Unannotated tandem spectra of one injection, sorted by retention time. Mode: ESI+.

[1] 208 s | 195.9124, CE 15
116.9742 999
117.9308 938
118.9200 530
120.9556 347
131.9725 306
138.9554 306
138.9658 347
139.0235 347
167.0838 408
181.0869 469

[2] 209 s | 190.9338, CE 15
107.0509 644
115.9440 777
132.9027 539
132.9535 533
141.8965 394
150.9098 755
152.1074 577
152.9891 932
179.0842 999
185.0258 533

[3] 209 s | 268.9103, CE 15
95.0517 640
115.9655 480
127.9939 333
158.0320 387
166.9320 546
180.0273 360
208.9477 333
210.8838 999
212.8842 373
227.2388 373

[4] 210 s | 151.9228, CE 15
72.9361 359
79.1993 453
95.7179 563
100.7625 711
113.9625 999

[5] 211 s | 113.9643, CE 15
63.0192 503
67.0863 670
68.9092 531
68.9484 999
91.9350 419

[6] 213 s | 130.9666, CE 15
51.6882 448
98.9627 999
115.9652 414

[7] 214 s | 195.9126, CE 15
61.0430 750
102.1207 999
115.1171 795
119.0393 725
122.8803 701
154.1302 727
154.1574 659
186.1098 659
188.1456 591
192.9818 636

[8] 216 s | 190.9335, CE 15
70.9402 434
103.0570 388
107.0509 999
120.9547 543
132.9057 739
133.0639 717
148.8980 391
151.0524 456
166.9313 434
168.9207 456

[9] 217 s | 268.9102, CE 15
123.9973 259
141.0038 400
155.8582 247
164.9078 306
182.9361 470
192.8745 458
205.8837 341
210.8802 999
212.1173 259
227.8800 341

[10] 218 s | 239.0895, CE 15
56.9359 423
72.9398 500
133.9118 749
149.9293 497
153.9081 596
169.9270 596
172.8616 500
178.9035 999
179.0388 423
179.0725 999

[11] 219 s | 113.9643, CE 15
74.9399 599
76.0856 533
76.9225 333
83.9601 710
85.1046 333
95.0391 999

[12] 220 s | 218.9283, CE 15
84.0798 536
132.9058 536
136.9340 999
140.8985 487
151.9243 390
152.0562 366
176.9039 390
178.0766 512
192.8695 458
210.8181 536

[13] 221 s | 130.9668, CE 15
84.3482 999
102.9550 641

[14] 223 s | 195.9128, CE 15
112.9575 748
113.9673 699
114.9616 542
123.9091 549
138.9625 924
139.0214 515
140.9634 999

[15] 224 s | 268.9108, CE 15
91.8784 358
132.9032 848
151.9052 490
164.9245 452
167.9151 396
171.8538 434
182.9390 932
192.9089 886
210.8680 999
236.9452 565

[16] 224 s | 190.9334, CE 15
94.0611 473
107.0500 999
115.9444 255
132.9077 437
135.0459 305
159.9527 328
167.0548 291

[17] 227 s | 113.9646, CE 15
60.0223 509
60.9795 999
68.9684 302
71.0217 560
91.1263 302
94.9021 980
97.0870 471
100.9614 283
108.9771 333
109.0809 302

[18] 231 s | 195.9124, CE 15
69.0686 363
72.9389 847
84.0482 375
108.1467 381
116.9266 581
139.0576 436
151.1906 381
159.8609 527
168.8198 999
175.1663 471

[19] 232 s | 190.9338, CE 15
95.9644 627
107.0505 795
132.9009 795
135.0433 999
148.1111 920
152.9145 962
168.9248 627
169.9283 627
180.1602 627

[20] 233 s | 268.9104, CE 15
69.0681 181
93.9747 208
130.9115 174
137.9670 166
138.9646 376
139.8616 166
155.8631 376
162.8773 181
166.9349 224
210.8817 999

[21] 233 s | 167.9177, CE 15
69.9358 555
71.9298 518
92.0503 666
97.9675 728
102.9528 962
109.0752 666
113.9633 814
117.0731 999
133.0126 703

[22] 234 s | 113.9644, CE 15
50.0747 306
70.1001 445
76.0435 527
81.8962 367
82.0229 775
82.0869 306
89.0453 367
98.9082 306
102.0683 999
104.0468 734

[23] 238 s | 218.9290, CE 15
108.0419 322
115.0545 242
120.0825 258
132.9066 999
133.9131 306
136.9290 451
150.9166 242
156.9753 306
157.1033 419
178.9204 644

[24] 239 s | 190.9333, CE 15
62.0523 403
65.9051 421
87.9909 526
99.9263 438
104.8642 508
107.0478 824
132.9027 508
151.9801 999
180.9286 561
184.9279 806

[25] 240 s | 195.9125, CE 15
72.9403 655
108.0509 754
113.9627 586
155.8007 655
158.9181 999
175.8912 586

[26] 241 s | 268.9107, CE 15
108.0068 453
114.9475 370
130.9096 413
132.9040 373
171.0788 386
195.0732 344
210.8806 999
212.8825 559
222.8775 426
262.8199 360

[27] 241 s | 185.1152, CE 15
88.0225 313
89.9592 224
98.1132 224
98.9611 224
101.9619 390
101.9657 385
116.8392 249
131.0757 224
146.0089 999
162.0464 388

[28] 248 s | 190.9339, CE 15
113.9651 504
115.9667 390
132.8983 234
132.9041 999
136.0636 355
159.1163 559
168.9230 280
169.9413 541

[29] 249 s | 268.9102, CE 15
133.9255 427
155.8552 399
162.0414 384
189.8641 541
190.9348 683
200.9302 384
210.8759 753
210.8862 999
212.8728 741
230.8810 598

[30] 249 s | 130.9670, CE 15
63.7590 424
72.0810 999
113.9628 696

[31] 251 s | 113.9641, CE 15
51.0363 673
71.9600 325
73.8817 782
74.9675 717
91.1271 999
104.1131 369

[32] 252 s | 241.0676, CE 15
126.0572 407
132.9049 999
139.8873 537
150.9155 888
156.8904 407
158.8878 444
163.9074 703
182.9803 462
192.9354 407
236.8655 481

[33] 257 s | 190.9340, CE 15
73.0128 749
103.9512 437
107.0512 999
133.9102 395
135.0445 312
150.9200 333
171.1732 541
175.1492 500
185.1799 312

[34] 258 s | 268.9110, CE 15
98.9746 212
113.0295 159
119.0158 186
153.0212 999
161.0319 285
191.0374 321
205.8636 166
209.0522 364
210.0545 206
227.0550 203

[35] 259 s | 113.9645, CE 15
55.9801 787
75.0465 999
95.9652 853
97.8622 761
106.8635 944

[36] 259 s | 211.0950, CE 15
85.9434 516
96.9615 548
100.9307 516
111.9702 999
121.0301 902
122.9707 902
133.9064 677
134.9013 548
140.9218 612
154.9022 612

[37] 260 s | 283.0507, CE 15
109.9817 408
112.9901 353
113.9771 296
122.9749 235
127.9915 262
127.9959 205
134.0980 229
209.8724 999
225.0222 320
227.8866 455

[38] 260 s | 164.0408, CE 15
80.0497 391
91.0405 348
100.9581 478
102.0357 275
108.0055 594
109.0124 275
135.0118 261
136.0238 999
137.0231 449
150.0265 333

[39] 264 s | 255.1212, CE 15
120.9653 620
130.9230 500
134.9874 586
155.9046 689
167.9530 775
172.8629 844
173.8716 568
178.9087 482
189.8616 999
198.9280 655

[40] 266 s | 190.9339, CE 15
82.9578 595
107.0517 999
135.0426 913
146.0536 485
148.9185 685
148.9453 999
150.9142 485

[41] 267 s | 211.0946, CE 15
51.9321 819
53.9679 819
84.9302 739
96.9600 739
108.8654 999
113.9656 579
123.0467 579
156.0551 879
190.1416 559
202.8042 859

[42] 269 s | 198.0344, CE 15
96.9619 837
112.9686 513
116.9266 567
117.9354 648
123.0088 594
127.9865 513
129.9045 698
141.0783 999
145.0329 756
156.9843 648

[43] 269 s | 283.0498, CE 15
109.9828 427
113.9763 304
126.9864 272
127.9924 409
141.9717 468
155.9873 254
156.9802 350
174.8641 259
207.0097 277
209.8741 999

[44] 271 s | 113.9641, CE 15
93.5357 999

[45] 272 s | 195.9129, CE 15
113.9657 926
120.9535 642
138.9639 642
139.9617 666
154.9754 523
156.8929 999
156.9705 452
166.9028 690
174.9012 523
190.9320 571

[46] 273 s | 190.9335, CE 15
68.0548 617
107.0510 254
130.9093 159
132.9058 999
132.9730 351
134.8995 159
138.9633 181
150.9131 510
150.9185 287
165.0702 213

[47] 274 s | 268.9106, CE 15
112.8994 318
132.9032 333
165.1045 500
169.8725 999
171.8557 787
190.9358 484
194.8750 379
195.0672 407
246.8353 333
264.8007 394

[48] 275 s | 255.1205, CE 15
74.9381 505
88.0305 554
133.9118 999
150.9151 734
151.9244 614
155.1883 445
155.8592 698
171.8544 770
180.9210 489
211.1549 445

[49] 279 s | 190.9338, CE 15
88.1013 276
94.0131 244
107.0509 340
110.9918 251
113.8598 223
126.8501 786
129.9409 999
148.9221 252
151.8691 404
181.8295 223

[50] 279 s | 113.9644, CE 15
70.6520 999
97.7708 442

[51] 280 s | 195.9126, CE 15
72.9390 450
92.9853 796
107.0514 642
113.9656 999
117.9344 360
120.9500 665
120.9560 728
136.0503 565
140.9581 488
176.8997 590

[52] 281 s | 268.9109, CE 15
110.9779 386
121.0172 530
150.9156 467
156.9824 588
157.8806 499
182.9398 402
193.8968 692
198.9353 701
210.8805 999
254.8777 483

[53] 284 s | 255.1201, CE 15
84.9602 470
132.9055 646
133.9136 455
138.9339 455
149.9052 691
153.8648 441
170.8643 573
171.8547 999
198.9354 668
213.0013 573

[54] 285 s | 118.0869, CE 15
94.8298 655
118.0873 999

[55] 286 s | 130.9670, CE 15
99.9466 999

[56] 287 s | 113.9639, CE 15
54.2441 999
60.0918 726

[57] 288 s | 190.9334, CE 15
107.0508 816
109.0757 683
131.0480 360
132.9030 999
132.9080 367
135.0408 416
135.0457 931
149.0233 607
150.9173 721
169.2116 285

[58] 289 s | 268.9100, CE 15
149.9024 651
150.9143 454
157.8934 439
167.1182 605
174.9052 605
187.8788 696
198.9312 999
209.8753 422
229.8400 560
248.0629 439

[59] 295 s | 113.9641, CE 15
55.0810 487
72.0345 499
84.9723 943
89.0102 943
90.0203 999
99.9109 694

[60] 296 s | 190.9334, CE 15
96.9620 325
99.1021 506
107.0496 612
132.9039 999
133.0808 491
135.0470 229
141.9576 229
168.9285 426
180.0857 272

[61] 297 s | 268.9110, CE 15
56.9638 538
115.8866 527
118.9179 527
149.9068 908
149.9288 799
155.8579 689
156.8854 708
166.9332 654
208.9060 999
209.8750 599

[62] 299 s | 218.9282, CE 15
79.0523 309
120.9537 690
124.0783 509
132.9081 467
133.9137 708
143.0741 999
144.8656 345
157.8924 763
167.8118 490
178.9331 309

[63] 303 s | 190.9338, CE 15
104.9582 283
107.0277 446
107.0486 360
110.0008 383
110.9770 244
112.8833 436
132.9056 446
135.0448 999
135.0737 234
182.8118 255

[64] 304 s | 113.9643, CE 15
99.3816 999
105.8198 535

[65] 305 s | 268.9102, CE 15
92.0523 449
132.0426 456
137.0623 665
139.8689 551
141.9216 437
158.9261 456
179.8966 456
191.9296 456
198.9321 589
210.8783 999

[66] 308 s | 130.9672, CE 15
61.0093 932
106.9952 999

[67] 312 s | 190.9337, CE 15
72.9365 250
77.9218 340
104.9586 216
132.8527 272
132.9059 257
135.0459 224
152.0163 999
157.0828 318
158.8161 443
177.8499 250

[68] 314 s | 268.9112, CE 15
97.0107 999
132.9006 342
162.9320 433
163.9400 301
178.9462 397
182.9423 373
183.9404 337
187.8812 421
210.8817 641
220.8870 361

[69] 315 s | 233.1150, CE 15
132.9019 485
132.9049 975
133.9110 267
133.9145 466
149.9075 999
150.9131 141
150.9181 253
167.9171 166
177.9044 138
191.9237 258

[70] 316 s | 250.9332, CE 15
132.9056 602
133.9054 166
134.9008 167
149.9066 999
150.9079 148
151.9243 198
167.9178 420
169.9120 161
190.9317 173
208.9494 133

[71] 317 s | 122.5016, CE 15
76.9832 999
102.5098 955

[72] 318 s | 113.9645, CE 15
55.9929 340
60.8978 772
81.9077 999
82.0837 908
86.0840 931
96.0992 340
104.1376 545
109.9998 454

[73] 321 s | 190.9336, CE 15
77.0379 200
107.0469 255
115.9644 409
124.9326 421
132.9056 766
135.0433 433
150.9133 999
150.9179 254
156.0867 345
160.9572 396

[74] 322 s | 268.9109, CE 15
132.9043 702
139.8789 999
166.9333 999
167.9199 783
167.9370 729
181.9265 702
209.8705 783
228.7906 837
228.8969 918
243.8987 756

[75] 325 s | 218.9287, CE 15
122.9514 523
132.9061 482
132.9157 578
143.0719 682
148.9204 491
151.9217 999
151.9323 682
160.8828 539
177.0514 666
215.1535 714

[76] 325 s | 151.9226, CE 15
72.9380 484
113.9633 999

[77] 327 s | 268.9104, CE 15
96.9957 804
127.9935 926
132.9057 604
133.1705 682
148.9188 682
156.0684 999
171.8527 557
184.8863 731
192.8750 609
210.8689 634

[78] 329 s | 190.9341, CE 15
107.0501 714
122.9719 999
132.9011 961
132.9053 805
135.0432 552
135.0484 626
135.8451 595
151.9162 566
168.9216 809
184.0433 738

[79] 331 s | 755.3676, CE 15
191.9122 649
235.1924 999
532.9879 649
550.2635 539
626.0822 559
641.8178 669
651.2170 669
699.8056 619
715.1115 589
739.0410 859

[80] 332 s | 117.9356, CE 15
118.0898 999

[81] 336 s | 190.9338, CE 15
114.9581 165
130.9662 175
132.9028 999
133.0796 247
133.9055 227
135.0421 185
149.0822 144
163.1217 155
189.0716 185

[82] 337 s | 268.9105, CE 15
109.9811 431
140.8758 477
164.9247 454
175.8902 590
188.8593 431
189.1212 568
201.8807 795
210.8755 999
211.1513 590
247.0456 613

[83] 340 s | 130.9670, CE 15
81.8526 625
91.0528 999
110.3628 368

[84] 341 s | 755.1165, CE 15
168.0859 622
231.0609 584
391.2527 735
452.2906 659
477.4651 999
661.6872 829
691.6194 641
712.3476 811
741.6749 811
747.6899 754

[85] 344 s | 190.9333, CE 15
107.0462 219
107.0508 493
122.9698 284
130.9677 215
132.9031 235
135.0431 841
150.9140 783
168.9269 999
178.0690 255
184.8296 274

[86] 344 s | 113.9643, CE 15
94.1283 999

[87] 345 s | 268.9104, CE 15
89.9618 435
158.8874 342
167.0023 420
190.1226 389
192.8727 999
194.0986 357
199.9320 373
214.1210 389
229.8904 466
231.0289 357

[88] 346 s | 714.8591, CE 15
113.1434 737
223.2263 726
235.1224 666
246.0367 773
260.7665 607
323.3593 654
381.1409 690
630.2601 821
685.3056 785
712.5389 999

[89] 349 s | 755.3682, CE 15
211.1182 999
222.1022 744
333.1470 705
394.1883 627
461.1426 666
583.2928 685
693.9211 705
719.5986 685
736.8724 764
748.7273 744

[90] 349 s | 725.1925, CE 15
143.1205 524
164.0831 555
448.7009 825
483.1845 524
542.2820 650
542.4982 666
572.2875 967
600.2791 999
609.7573 809
709.3250 555

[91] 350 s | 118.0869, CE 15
77.0403 999

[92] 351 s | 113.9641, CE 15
64.9678 999

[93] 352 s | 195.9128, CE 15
113.9635 278
117.9606 314
120.9545 647
136.0507 389
140.0568 277
152.0632 999
168.0775 389
173.1828 592
185.0609 740

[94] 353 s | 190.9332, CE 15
72.9369 430
102.9217 305
105.9616 472
106.9913 597
107.0484 361
108.0405 305
115.9317 999
131.0499 541
132.9044 736
169.0677 652

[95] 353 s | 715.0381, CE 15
227.1740 616
240.7972 999
290.1574 818
298.1254 581
355.1930 599
555.4933 618
575.5068 618
595.7733 690
616.1498 872
696.3593 563

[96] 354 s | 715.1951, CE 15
110.0705 208
139.8435 179
264.8640 202
491.7581 185
515.2529 231
634.8336 219
663.9332 182
711.1806 390
712.8758 188
715.1917 999

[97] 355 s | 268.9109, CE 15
132.9007 571
132.9254 771
148.9005 763
149.0968 999
155.8606 771
186.8885 799
187.8849 628
194.8777 657
199.0974 599
208.8965 685

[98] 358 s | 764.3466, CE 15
249.1211 478
326.1717 531
410.6964 425
442.1782 404
578.1529 563
621.3246 489
646.0118 478
692.8193 531
710.5343 638
723.6112 999

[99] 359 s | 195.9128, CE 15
90.0793 387
113.9652 826
121.9089 512
123.9295 687
125.9861 424
138.9640 911
163.1109 574
167.0723 999
167.0869 450
176.2235 699

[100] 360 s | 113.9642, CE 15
72.9361 839
93.6201 559
96.2888 999

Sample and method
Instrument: Waters SYNAPT G2-S
